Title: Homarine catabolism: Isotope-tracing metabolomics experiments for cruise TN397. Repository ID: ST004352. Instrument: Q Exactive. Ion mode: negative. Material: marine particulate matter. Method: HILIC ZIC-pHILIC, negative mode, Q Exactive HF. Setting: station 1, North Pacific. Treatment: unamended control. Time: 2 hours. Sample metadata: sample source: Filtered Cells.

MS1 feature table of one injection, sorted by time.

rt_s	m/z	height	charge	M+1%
29	336.3277	8.3e4	-	-
29	114.9352	7.4e4	-	-
29	200.0574	4.4e4	-	-
29	85.0032	4.2e4	-	-
29	119.0478	4.0e4	-	-
32	98.9548	4.5e4	-	-
33	248.7668	6.2e4	-	-
33	151.0505	4.9e4	-	-
34	117.0197	7.7e4	-	-
34	169.0514	6.4e4	-	-
34	108.0444	5.0e4	-	-
34	159.0305	5.3e4	-	-
35	93.0196	3.9e4	-	-
36	109.0509	1.0e5	-	-
36	311.1689	5.0e4	-	-
36	229.0842	4.4e4	-	-
37	176.0572	6.4e4	-	-
37	116.0343	6.0e4	-	-
37	237.0894	4.6e4	-	-
38	125.0711	6.6e4	-	-
39	93.0003	4.4e4	-	-
39	139.0616	3.9e4	-	-
40	117.0195	8.9e4	-	-
40	146.0463	7.9e4	-	-
40	221.1545	5.5e4	-	-
40	227.1049	4.6e4	-	-
41	187.0620	1.2e5	-	-
41	96.0444	5.0e4	-	-
42	191.0570	6.3e4	-	-
42	112.0394	5.2e4	-	-
42	147.0556	4.9e4	-	-
43	132.0194	4.8e4	-	-
44	188.0935	1.1e5	-	-
44	211.0735	5.9e4	-	-
44	103.0291	4.2e4	-	-
45	171.0670	4.0e5	-	-
45	108.0556	3.1e5	-	-
45	134.0714	2.8e5	-	-
45	172.0622	2.6e5	-	-
45	146.0715	2.3e5	-	-
45	198.0782	1.8e5	-	-
45	107.0370	1.6e5	-	-
45	160.0621	1.5e5	-	-
45	158.0465	1.4e5	-	-
45	190.0729	1.4e5	-	-
45	147.0304	1.1e5	-	-
45	117.0196	1.0e5	-	-
45	199.0734	9.3e4	-	-
45	174.0666	8.2e4	-	-
45	134.0544	8.1e4	-	-
45	187.0733	8.0e4	-	-
45	203.0934	7.9e4	-	-
45	61.0361	7.4e4	-	-
45	143.0354	7.2e4	-	-
45	83.0433	7.2e4	-	-
45	93.0276	6.7e4	-	-
45	196.0624	6.7e4	-	-
45	193.0727	6.6e4	-	-
45	230.1048	6.4e4	-	-
45	93.0196	6.2e4	-	-
45	170.0466	5.8e4	-	-
45	137.0711	5.2e4	-	-
45	180.0774	4.5e4	-	-
45	107.0604	4.0e4	-	-
45	176.0935	3.8e4	-	-
46	135.0384	4.0e4	-	-
49	129.0296	4.6e4	-	-
49	61.0086	4.4e4	-	-
50	119.0353	8.8e4	-	-
52	91.0389	4.7e4	-	-
52	273.0769	4.4e4	-	-
57	114.9346	5.7e4	-	-
58	61.0362	7.7e4	-	-
58	99.0553	4.7e4	-	-
59	210.0593	1.7e5	-	-
60	104.0243	1.6e5	-	-
60	79.0290	1.2e5	-	-
60	93.0194	7.8e4	-	-
60	201.0890	7.4e4	-	-
60	149.0826	7.1e4	-	-
60	80.0242	5.7e4	-	-
60	96.0444	5.6e4	-	-
60	228.0890	4.8e4	-	-
60	131.0435	4.0e4	-	-
61	72.9919	7.4e4	-	-
61	283.6375	5.5e4	-	-
61	170.9962	5.3e4	-	-
62	61.0174	4.3e5	-	-
62	214.0815	1.6e5	-	-
62	211.9123	6.7e4	-	-
62	238.1277	6.1e4	-	-
62	283.6299	4.8e4	-	-
63	61.0270	1.0e5	-	-
63	140.0456	7.1e4	-	-
63	125.0711	7.1e4	-	-
63	83.0432	5.2e4	-	-
63	148.1123	4.8e4	-	-
63	126.0299	3.9e4	-	-
64	191.0573	4.1e4	-	-
64	108.0446	3.9e4	-	-
65	239.1400	7.5e4	-	-
65	157.0114	5.5e4	-	-
65	87.0440	3.8e5	-	-
65	230.1046	4.5e4	-	-
65	193.0727	4.4e4	-	-
65	150.0300	4.3e4	-	-
67	61.1153	2.3e5	-	-
67	61.0361	8.8e4	-	-
67	61.0368	8.1e4	-	-
69	87.0440	3.7e5	-	-
69	206.0464	4.0e4	-	-
70	256.2365	1.5e5	-	-
71	479.0703	7.6e4	-	-
72	214.0805	1.3e5	-	-
73	265.1483	8.8e4	-	-
74	159.0669	4.1e5	-	-
74	186.0780	4.0e5	-	-
74	108.0193	3.4e5	-	-
74	116.0244	3.0e5	-	-
74	134.0714	3.0e5	-	-
74	172.0623	2.9e5	-	-
74	144.0559	2.5e5	-	-
74	135.0667	2.3e5	-	-
74	123.0666	2.2e5	-	-
74	184.0624	1.7e5	-	-
74	174.0779	1.7e5	-	-
74	202.0732	1.6e5	-	-
74	133.0398	1.3e5	-	-
74	142.0402	1.3e5	-	-
74	165.0776	1.2e5	-	-
74	239.1064	1.2e5	-	-
74	143.0354	1.2e5	-	-
74	95.0603	1.1e5	-	-
74	174.0667	1.1e5	-	-
74	158.0717	1.1e5	-	-
74	156.0559	1.0e5	-	-
74	203.0934	9.9e4	-	-
74	115.0291	9.8e4	-	-
74	210.0784	9.5e4	-	-
74	146.0544	9.5e4	-	-
74	155.0356	8.2e4	-	-
74	84.0443	8.0e4	-	-
74	74.9927	6.8e4	-	-
74	201.0890	6.7e4	-	-
74	112.0393	6.6e4	-	-
74	158.0351	5.9e4	-	-
74	149.0825	5.8e4	-	-
74	110.0713	3.9e4	-	-
75	365.0608	1.6e5	-	-
75	429.0736	8.1e4	-	-
76	80.0107	4.3e4	-	-
77	351.0453	4.0e5	-	-
77	315.0641	2.6e5	-	-
77	349.2025	1.8e5	1	34
77	227.2016	1.1e5	-	-
77	379.0764	9.2e4	-	-
77	329.0798	4.4e4	-	-
79	287.0327	2.1e5	-	-
79	213.0889	1.0e5	-	-
79	294.1794	6.7e4	-	-
79	323.1869	6.0e4	-	-
79	61.0105	5.2e4	-	-
79	241.1448	5.1e4	-	-
79	200.0575	4.3e4	-	-
80	387.1702	1.3e5	-	-
80	335.1869	9.7e4	-	-
80	146.0464	9.5e4	-	-
80	169.0513	8.1e4	-	-
80	83.0433	6.8e4	-	-
80	331.0589	6.6e4	-	-
80	221.1546	6.1e4	-	-
80	93.0276	5.6e4	-	-
81	61.0272	9.8e4	-	-
81	309.1713	9.6e4	-	-
81	239.1289	7.6e4	-	-
81	168.9887	5.6e4	-	-
81	337.1661	5.5e4	-	-
82	293.1763	3.4e5	-	-
82	80.0243	8.8e4	-	-
82	241.1810	8.1e4	-	-
82	213.1859	6.9e4	-	-
82	267.1969	6.2e4	-	-
82	243.0999	6.1e4	-	-
82	285.2075	5.6e4	-	-
82	239.1130	4.7e4	-	-
82	126.0663	4.4e4	-	-
83	185.1542	9.9e4	-	-
83	251.0516	7.0e4	-	-
83	345.1711	6.6e4	-	-
83	351.1819	5.5e4	-	-
83	343.1555	4.8e4	-	-
84	171.0092	1.6e5	-	-
84	269.2125	1.3e5	-	-
84	401.0881	1.2e5	-	-
84	139.0168	9.8e4	-	-
84	313.1814	7.9e4	-	-
84	187.1335	7.0e4	-	-
84	329.1396	6.3e4	-	-
84	335.1502	5.6e4	-	-
85	179.0708	2.1e5	-	-
85	329.1280	1.5e5	-	-
85	203.0134	1.3e5	-	-
85	274.0488	7.9e4	-	-
85	114.9351	7.6e4	-	-
85	119.0104	7.3e4	-	-
85	207.0660	7.3e4	-	-
85	333.1713	7.1e4	-	-
85	315.1608	6.0e4	-	-
85	319.1917	4.5e4	-	-
85	165.0406	4.5e4	-	-
86	162.9817	3.5e5	-	-
86	118.9915	1.4e5	-	-
86	347.1868	1.2e5	-	-
86	349.1661	8.8e4	-	-
86	361.1663	5.3e4	-	-
88	84.0192	1.9e5	-	-
88	173.1177	1.8e5	-	-
88	148.0620	1.6e5	-	-
88	94.0036	1.1e5	-	-
88	93.0195	8.0e4	-	-
88	187.0732	6.2e4	-	-
88	283.6375	4.8e4	-	-
88	253.1447	4.1e4	-	-
89	187.0620	1.1e5	-	-
89	225.1132	9.0e4	-	-
89	363.1818	6.4e4	-	-
89	213.1493	5.4e4	-	-
89	505.2293	5.0e4	-	-
89	193.0502	4.6e4	-	-
89	189.0890	4.0e4	-	-
90	173.0050	2.7e5	-	-
90	199.1336	7.9e4	-	-
90	313.1452	7.3e4	-	-
90	331.1555	5.9e4	-	-
90	176.0573	5.4e4	-	-
90	177.0915	1.9e5	-	-
90	199.0973	1.7e5	-	-
90	129.0147	9.8e4	-	-
90	72.9919	8.3e4	-	-
90	459.1877	4.1e4	-	-
90	347.1504	4.0e4	-	-
90	319.1556	3.8e4	-	-
92	331.1920	8.5e4	-	-
92	329.1762	7.8e4	-	-
92	333.2075	6.0e4	-	-
92	82.0481	3.8e4	-	-
92	225.0074	1.1e5	-	-
92	271.0862	7.4e4	-	-
94	173.0225	2.5e5	-	-
94	159.1020	8.2e4	-	-
94	435.1878	4.4e4	-	-
94	126.0663	4.1e4	-	-
94	265.1083	3.8e4	-	-
95	179.0345	2.3e5	-	-
95	311.1868	1.4e5	-	-
95	419.2079	1.4e5	1	32
95	163.0758	7.3e4	-	-
95	329.2337	6.0e4	-	-
95	141.0912	4.7e4	-	-
95	158.0352	4.3e4	-	-
96	74.9927	4.1e4	-	-
97	165.0404	8.5e4	-	-
97	303.1240	5.4e4	-	-
98	185.0816	2.2e5	-	-
98	291.1606	2.1e5	-	-
98	214.9685	2.0e5	-	-
98	216.9654	6.4e4	-	-
98	375.1663	6.1e4	-	-
98	185.1179	6.0e4	-	-
99	159.0068	2.0e5	-	-
99	157.0101	1.3e5	-	-
99	242.1763	8.2e4	-	-
99	125.0711	5.7e4	-	-
99	99.0440	4.3e4	-	-
100	151.0392	1.4e5	-	-
100	165.0187	1.2e5	-	-
100	221.1545	4.8e4	-	-
101	381.8821	7.4e4	-	-
102	289.1451	9.0e4	-	-
102	93.0277	6.2e4	-	-
102	78.9177	5.8e4	-	-
102	128.0092	4.3e4	-	-
103	119.0604	1.6e5	-	-
103	209.0817	1.2e5	-	-
103	153.0913	8.4e4	-	-
103	329.1245	8.4e4	-	-
103	176.8428	8.3e4	-	-
103	383.8816	6.3e4	-	-
103	173.1177	5.1e4	-	-
104	171.1020	2.4e5	-	-
104	145.0861	1.3e5	-	-
104	121.0591	7.4e4	-	-
104	117.0448	6.9e4	-	-
104	196.0625	6.5e4	-	-
104	93.0194	5.9e4	-	-
104	311.1691	5.8e4	-	-
104	178.0616	3.8e4	-	-
104	61.0271	1.2e5	-	-
104	147.0838	5.3e4	-	-
105	112.9845	2.2e5	-	-
105	176.0824	9.0e4	-	-
105	199.0733	8.3e4	-	-
105	119.0494	6.0e4	-	-
105	127.0755	5.2e4	-	-
105	185.0273	5.1e4	-	-
105	90.9702	3.9e4	-	-
106	61.0014	2.7e5	-	-
106	300.1820	2.1e5	-	-
106	225.0769	1.2e5	-	-
106	159.0804	6.7e4	-	-
107	179.0345	1.0e5	-	-
107	96.0192	4.4e4	-	-
108	199.0975	6.9e4	-	-
108	150.0300	5.1e4	-	-
108	152.0345	4.4e4	-	-
109	61.1153	2.5e5	-	-
109	61.0059	6.4e4	-	-
109	223.0973	5.9e4	-	-
109	187.1334	5.5e4	-	-
109	79.9562	4.3e4	-	-
110	128.0344	6.8e4	-	-
111	201.0768	1.8e5	-	-
111	157.0863	1.2e5	-	-
112	122.0349	4.2e5	-	-
112	76.9869	3.5e5	-	-
112	68.0242	1.3e5	-	-
112	76.0028	1.2e5	-	-
112	224.9849	1.1e5	-	-
112	160.0873	9.6e4	-	-
112	213.0892	9.0e4	-	-
112	165.0915	7.6e4	-	-
112	188.0573	7.2e4	-	-
112	187.0980	6.8e4	-	-
112	112.0142	6.7e4	-	-
112	164.0458	6.6e4	-	-
112	160.0836	6.5e4	-	-
112	112.0506	6.2e4	-	-
112	230.1048	5.2e4	-	-
112	283.6300	4.1e4	-	-
113	137.0236	2.5e5	-	-
113	214.0805	1.6e5	-	-
113	199.0067	1.3e5	-	-
113	375.1301	1.2e5	-	-
113	211.0973	9.5e4	-	-
113	180.0331	7.9e4	-	-
113	473.2831	5.0e4	-	-
114	129.0548	1.8e5	-	-
115	80.0242	5.3e4	-	-
115	104.0243	1.7e5	-	-
115	215.0926	9.2e4	-	-
115	61.0431	6.5e4	-	-
115	107.0491	5.5e4	-	-
115	149.0541	4.7e4	-	-
116	305.1247	1.7e5	-	-
116	102.0550	1.7e5	-	-
116	287.1293	1.1e5	-	-
116	135.9701	1.0e5	-	-
116	183.1021	7.4e4	-	-
116	94.0036	5.5e4	-	-
116	115.0139	3.9e4	-	-
117	138.0187	1.4e5	-	-
117	283.6375	4.3e4	-	-
118	189.0777	1.6e5	-	-
118	119.0241	1.3e5	-	-
119	122.0350	4.1e5	-	-
119	98.9547	4.0e5	-	-
119	177.0777	2.4e5	-	-
119	213.0894	9.4e4	-	-
119	187.0732	6.6e4	-	-
119	125.0711	6.0e4	-	-
119	191.0571	5.6e4	-	-
119	201.0890	5.0e4	-	-
119	177.0412	4.2e4	-	-
120	219.0523	7.7e4	-	-
120	241.0721	7.0e4	-	-
120	146.0239	4.3e4	-	-
120	311.1691	4.3e4	-	-
121	131.0704	2.9e5	-	-
121	134.0462	5.1e4	-	-
122	213.0435	8.9e4	-	-
123	214.0813	1.1e5	-	-
123	245.1033	8.8e4	-	-
123	63.9994	8.6e4	-	-
124	61.0013	3.0e5	-	-
124	199.6066	9.1e4	-	-
124	99.0553	5.6e4	-	-
125	134.0589	8.9e4	-	-
125	131.0435	5.7e4	-	-
125	196.0624	4.9e4	-	-
125	211.0734	4.8e4	-	-
125	218.1048	4.4e4	-	-
125	291.1090	1.5e5	-	-
125	113.0597	5.3e4	-	-
125	197.0823	4.7e4	-	-
125	129.0298	4.7e4	-	-
126	431.2442	2.1e5	1	35
126	176.0936	5.9e4	-	-
126	137.0710	4.4e4	-	-
127	114.9351	8.6e4	-	-
127	125.0710	4.6e4	-	-
